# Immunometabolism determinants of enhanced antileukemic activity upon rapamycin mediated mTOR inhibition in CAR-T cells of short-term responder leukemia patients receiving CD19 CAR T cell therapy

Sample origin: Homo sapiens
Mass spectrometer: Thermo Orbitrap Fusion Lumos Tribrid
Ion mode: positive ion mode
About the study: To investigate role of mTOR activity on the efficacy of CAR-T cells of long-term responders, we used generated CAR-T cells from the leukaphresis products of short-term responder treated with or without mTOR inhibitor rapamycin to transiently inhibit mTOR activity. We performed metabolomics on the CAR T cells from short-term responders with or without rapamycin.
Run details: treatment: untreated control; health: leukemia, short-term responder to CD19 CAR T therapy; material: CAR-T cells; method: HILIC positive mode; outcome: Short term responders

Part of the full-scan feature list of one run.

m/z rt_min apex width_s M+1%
327.008 0.05 5.6e5 1 -
250.988 0.05 5.1e5 1 -
149.023 0.05 4.8e5 1 -
329.005 0.05 4.5e5 1 -
147.113 0.05 4.0e5 3 -
100.075 0.05 3.6e5 2 -
118.123 0.05 3.4e5 10 -
336.326 0.05 2.8e5 54 -
88.076 0.05 2.6e5 17 -
366.373 0.05 2.6e5 1 -
111.092 0.05 2.5e5 44 -
87.092 0.05 2.5e5 1 -
89.035 0.05 2.4e5 3 -
272.204 0.05 2.4e5 2 -
256.264 0.05 2.4e5 4 -
114.066 0.05 2.2e5 3 -
123.055 0.05 2.2e5 36 -
104.107 0.05 2.1e5 2 -
152.057 0.05 1.8e5 3 -
131.118 0.05 1.7e5 3 -
198.185 0.05 1.6e5 4 -
86.060 0.05 1.5e5 3 -
84.044 0.05 1.5e5 4 -
389.112 0.05 1.4e5 3 -
167.107 0.05 1.4e5 20 -
354.337 0.05 1.3e5 26 -
86.096 0.05 1.2e5 22 -
647.458 0.06 1.4e6 10 45
162.907 0.06 1.0e6 3 -
271.014 0.06 9.8e5 53 -
311.185 0.06 5.6e5 6 -
228.196 0.06 5.5e5 55 -
102.091 0.06 4.9e5 11 -
276.196 0.06 4.4e5 9 24
226.180 0.06 3.9e5 54 -
214.988 0.06 3.1e5 14 -
250.178 0.06 2.9e5 2 -
163.133 0.06 2.8e5 7 -
126.022 0.06 2.8e5 3 -
149.060 0.06 2.5e5 3 -
